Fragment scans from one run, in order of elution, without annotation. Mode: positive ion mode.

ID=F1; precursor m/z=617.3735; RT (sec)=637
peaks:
98.9790	26
125.9883	25
162.0748	27
178.0882	25
183.0067	27
246.0024	27
246.9112	25
248.9901	23
272.9526	25
287.0116	30
293.2126	23
303.9143	24
316.9565	24
351.9668	31
354.9295	23
357.0653	25
373.9572	31
391.9565	25
393.9653	52
413.9614	32
414.0034	39
472.7493	29
477.9848	100
479.0127	25
540.0078	81
540.1729	25
541.0143	31
558.0030	25
//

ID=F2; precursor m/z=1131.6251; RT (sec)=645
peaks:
105.0760	14
111.1224	13
162.0768	35
162.1103	13
163.0916	9
261.0363	28
261.1005	13
262.0331	13
262.2513	42
284.0718	9
343.1295	11
350.3141	18
516.4802	68
517.4781	34
520.6841	10
532.5887	10
534.4863	100
535.4941	38
536.5075	18
598.1373	45
599.1536	21
776.5023	10
777.4877	14
952.5356	14
952.6011	18
1037.4081	10
1068.9353	10
1131.6141	36
//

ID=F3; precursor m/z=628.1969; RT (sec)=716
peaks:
209.0385	15
223.0645	40
224.0634	16
225.0428	14
226.0443	12
265.0222	12
267.0033	24
267.9854	14
268.9854	23
281.0505	14
285.0084	36
297.0832	15
299.0653	25
300.0632	11
301.0605	18
342.0326	13
355.0703	100
356.0738	14
357.0608	24
358.0793	12
359.0312	21
360.0302	14
371.1003	21
372.1176	13
373.1011	20
429.0979	20
489.0571	15
625.0276	16
//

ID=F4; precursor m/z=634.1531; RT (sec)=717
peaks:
151.0403	15
174.0385	19
188.0279	21
207.0314	18
210.1035	19
218.0805	16
223.0614	32
225.0491	27
226.0586	32
227.0510	29
229.0336	16
282.0569	22
283.0395	18
285.0413	17
287.0066	38
300.0736	16
315.0551	19
355.0705	17
356.0673	37
357.0656	43
358.0626	21
359.0735	24
360.0410	22
373.1113	22
375.0790	18
422.9930	20
501.8116	23
634.1465	100
//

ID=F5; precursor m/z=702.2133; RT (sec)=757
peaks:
207.0340	9
223.0649	62
225.0399	17
226.0409	13
267.0031	29
281.0496	19
282.0553	14
283.0439	11
285.0104	35
286.0160	18
297.0854	14
298.0830	11
299.0603	44
300.0604	11
341.0154	21
355.0692	100
355.2153	12
356.0704	27
357.0742	39
359.0274	31
360.0327	16
361.0280	23
371.1016	28
372.1017	15
373.0941	17
429.0869	19
430.0874	16
445.1148	18
//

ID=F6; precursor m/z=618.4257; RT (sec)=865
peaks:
139.0177	24
202.9943	21
205.9741	30
208.9670	21
217.2449	20
266.9262	21
270.0964	24
289.9377	25
290.0231	23
290.9385	31
312.0121	21
331.9451	55
331.9690	26
351.9646	23
393.9617	27
395.9633	24
413.9775	43
414.9559	20
415.0005	22
415.9775	29
449.2043	27
455.9929	26
475.9897	47
477.9894	73
478.9767	44
540.0089	100
540.1329	21
558.0187	57
//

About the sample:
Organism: Solanum tuberosum
MS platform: maXis Impact
Preparation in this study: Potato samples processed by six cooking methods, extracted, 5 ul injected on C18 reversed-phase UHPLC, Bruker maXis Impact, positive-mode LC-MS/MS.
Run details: material: potato tuber; flesh color: Purple; treatment: Chips; strain: Purple Majesty; method: C18 reversed-phase, positive polarity, maXis Impact
Title: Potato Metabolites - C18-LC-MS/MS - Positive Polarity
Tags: Potato metabolites
Repository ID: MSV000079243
